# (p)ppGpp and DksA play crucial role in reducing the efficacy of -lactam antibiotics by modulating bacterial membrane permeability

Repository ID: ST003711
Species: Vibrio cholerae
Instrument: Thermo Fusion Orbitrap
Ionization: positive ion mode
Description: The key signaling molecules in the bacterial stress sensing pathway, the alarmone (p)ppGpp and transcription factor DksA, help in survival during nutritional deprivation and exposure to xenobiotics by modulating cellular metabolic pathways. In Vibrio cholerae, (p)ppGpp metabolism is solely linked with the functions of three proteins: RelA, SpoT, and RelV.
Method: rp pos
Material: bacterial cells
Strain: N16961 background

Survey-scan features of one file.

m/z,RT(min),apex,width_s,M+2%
156.138,3.14,6.1e3,9,-
115.050,3.14,5.6e3,32,-
267.232,3.14,5.0e3,37,-
236.173,3.14,4.2e3,23,-
139.139,3.17,4.8e3,42,-
291.119,3.20,4.0e4,12,-
220.064,3.20,3.8e4,11,-
375.095,3.20,1.5e4,195,-
273.108,3.20,6.6e3,7,-
166.094,3.20,5.9e3,87,-
180.102,3.20,5.3e3,9,-
115.087,3.20,4.6e3,16,-
270.251,3.20,4.5e3,21,-
243.232,3.23,6.1e3,90,-
100.039,3.23,5.6e3,10,-
383.168,3.23,5.3e3,37,-
127.050,3.26,4.7e4,9,-
177.992,3.26,1.5e4,166,-
227.938,3.26,1.5e4,154,-
183.101,3.26,9.5e3,12,-
362.139,3.26,8.0e3,152,-
179.180,3.26,5.2e3,35,-
142.131,3.26,4.8e3,12,-
257.211,3.26,4.1e3,32,-
177.007,3.29,6.3e3,81,-
173.080,3.29,6.0e3,21,-
428.382,3.29,4.4e3,23,-
158.003,3.29,4.4e3,19,-
93.013,3.29,4.3e3,21,-
203.143,3.29,4.3e3,46,-
125.071,3.29,3.8e3,24,-
141.091,3.32,1.6e4,14,-
225.185,3.32,8.7e3,74,-
215.201,3.32,6.7e3,175,-
119.070,3.32,6.3e3,37,-
83.049,3.32,6.1e3,35,-
375.102,3.32,5.4e3,23,-
100.112,3.32,4.9e3,16,-
136.105,3.32,4.9e3,9,-
313.214,3.32,4.3e3,17,-
189.992,3.32,3.9e3,14,-
455.407,3.35,8.4e3,76,-
161.096,3.35,7.4e3,193,-
143.997,3.35,5.0e3,32,-
241.205,3.35,4.4e3,56,-
194.147,3.35,3.9e3,16,-
143.034,3.35,3.8e3,21,-
129.055,3.38,4.0e4,9,-
306.081,3.38,2.2e4,10,-
187.169,3.38,6.3e3,150,-
145.035,3.38,5.3e3,14,-
236.209,3.38,3.8e3,23,-
120.981,3.40,2.1e4,28,-
218.220,3.40,8.4e3,164,-
193.122,3.40,8.1e3,23,-
313.114,3.40,6.5e3,10,-
251.201,3.40,5.8e3,21,-
113.964,3.40,5.0e3,14,-
194.162,3.40,4.6e3,12,-
161.117,3.40,4.6e3,63,-
191.972,3.43,1.7e4,156,-
203.179,3.43,9.3e3,187,-
115.039,3.43,8.7e3,21,-
248.967,3.43,7.8e3,76,-
225.183,3.43,6.9e3,124,-
172.141,3.43,6.3e3,14,-
141.055,3.43,4.6e3,14,-
215.139,3.46,3.3e4,7,-
276.155,3.46,2.0e4,9,-
259.092,3.46,1.4e4,9,-
234.134,3.46,8.7e3,9,-
118.069,3.46,8.1e3,186,-
316.133,3.46,6.5e3,67,-
141.066,3.46,5.7e3,60,-
139.039,3.46,5.5e3,72,-
158.081,3.46,4.7e3,33,-
183.102,3.49,1.0e4,23,-
303.166,3.49,7.8e3,7,-
218.183,3.49,5.5e3,40,-
80.948,3.49,4.3e3,23,-
206.067,3.49,4.2e3,16,-
141.091,3.52,1.6e4,16,-
333.177,3.52,1.0e4,7,-
143.959,3.52,9.1e3,177,-
270.251,3.52,6.2e3,16,-
158.126,3.52,5.2e3,16,-
135.023,3.52,4.6e3,14,-
219.211,3.52,4.5e3,7,-
251.064,3.55,1.6e4,7,-
115.038,3.55,9.4e3,20,-
392.288,3.55,6.3e3,19,-
164.979,3.55,5.8e3,32,-
267.232,3.55,5.2e3,9,-
165.091,3.58,3.4e4,50,-
332.280,3.58,8.2e3,55,-
166.986,3.58,5.7e3,19,-
163.039,3.58,5.5e3,26,-
164.136,3.58,4.8e3,16,-
173.081,3.61,5.2e3,11,-
181.086,3.61,4.4e3,21,-
290.086,3.64,4.2e4,7,-
260.161,3.64,2.1e4,7,-
680.110,3.64,1.7e4,30,-
666.283,3.64,1.3e4,11,-
751.147,3.64,8.3e3,14,-
247.227,3.64,7.1e3,127,-
241.180,3.64,7.0e3,149,-
239.149,3.64,4.8e3,39,-
81.045,3.64,4.3e3,33,-
155.134,3.64,4.1e3,26,-
122.930,3.64,3.9e3,16,-
453.214,3.67,2.2e4,7,-
535.188,3.67,1.8e4,7,-
169.159,3.67,1.7e4,386,-
256.079,3.67,1.2e4,21,-
317.182,3.67,8.9e3,7,-
128.071,3.67,8.5e3,182,-
155.070,3.67,8.1e3,172,-
86.060,3.67,7.6e3,27,-
164.979,3.67,7.1e3,53,-
276.108,3.67,5.8e3,9,-
702.092,3.67,5.8e3,21,-
207.211,3.67,5.6e3,108,-
245.949,3.67,5.5e3,72,-
128.107,3.67,4.2e3,9,-
304.150,3.70,1.6e4,7,-
396.080,3.70,1.5e4,7,-
235.154,3.70,7.2e3,129,-
181.071,3.70,7.2e3,39,-
348.160,3.70,7.0e3,35,-
211.133,3.70,4.6e3,33,-
225.149,3.70,4.4e3,32,-
141.091,3.73,1.6e4,27,-
201.112,3.73,5.4e3,18,-
100.039,3.73,5.3e3,19,-
197.116,3.73,5.2e3,33,-
449.122,3.73,4.9e3,14,-
234.097,3.76,4.4e4,32,-
111.044,3.76,1.4e4,95,-
214.090,3.76,8.8e3,473,-
223.169,3.76,7.7e3,205,-
313.274,3.76,7.2e3,195,-
255.196,3.76,5.7e3,23,-
102.128,3.76,5.1e3,12,-
152.969,3.76,5.0e3,14,-
227.164,3.76,4.9e3,21,-
323.099,3.79,2.0e4,11,-
178.964,3.79,1.4e4,166,-
346.055,3.79,9.9e3,44,-
118.050,3.79,9.9e3,374,-
156.146,3.79,9.3e3,386,-
276.119,3.79,9.0e3,9,-
307.190,3.79,8.0e3,299,-
310.207,3.79,6.9e3,157,-
191.179,3.79,4.5e3,18,-
194.147,3.79,4.0e3,11,-
115.038,3.82,1.0e4,35,-
193.122,3.82,6.3e3,12,-
257.211,3.82,5.5e3,25,-
203.107,3.82,5.2e3,43,-
136.105,3.82,4.4e3,21,-
353.041,3.88,4.9e4,7,-
405.125,3.88,9.7e3,238,-
369.013,3.91,4.9e4,7,-
400.031,3.91,4.6e4,7,-
385.057,3.91,3.7e4,7,-
575.125,3.91,3.5e4,7,-
329.157,3.91,3.0e4,7,-
314.146,3.91,2.9e4,7,-
565.321,3.91,2.3e4,7,-
356.157,3.91,1.6e4,7,-
402.162,3.91,1.6e4,7,-
403.230,3.91,1.5e4,11,-
414.011,3.91,1.5e4,7,-
347.193,3.91,9.5e3,14,-
290.171,3.94,4.3e4,7,-
120.981,3.94,1.1e4,7,-
526.641,3.97,3.7e4,16,-
323.099,3.99,3.0e4,7,-
387.122,3.99,2.7e4,7,-
751.147,3.99,5.9e3,16,-
902.172,4.02,1.5e4,20,-
391.109,4.02,1.4e4,11,-
476.188,4.02,9.6e3,14,-
180.102,4.02,9.0e3,32,-
299.126,4.02,6.2e3,175,-
165.139,4.02,5.7e3,30,-
215.201,4.02,5.0e3,11,-
376.100,4.05,2.7e4,7,-
276.119,4.05,1.7e4,14,-
605.676,4.05,1.5e4,14,-
147.014,4.05,1.2e4,244,-
224.078,4.05,9.6e3,20,-
277.249,4.05,7.1e3,55,-
924.154,4.05,7.0e3,7,-
173.081,4.05,5.1e3,12,-
172.141,4.05,4.6e3,27,-
173.078,4.08,2.3e4,12,-
151.097,4.08,1.2e4,124,-
248.967,4.08,7.2e3,16,-
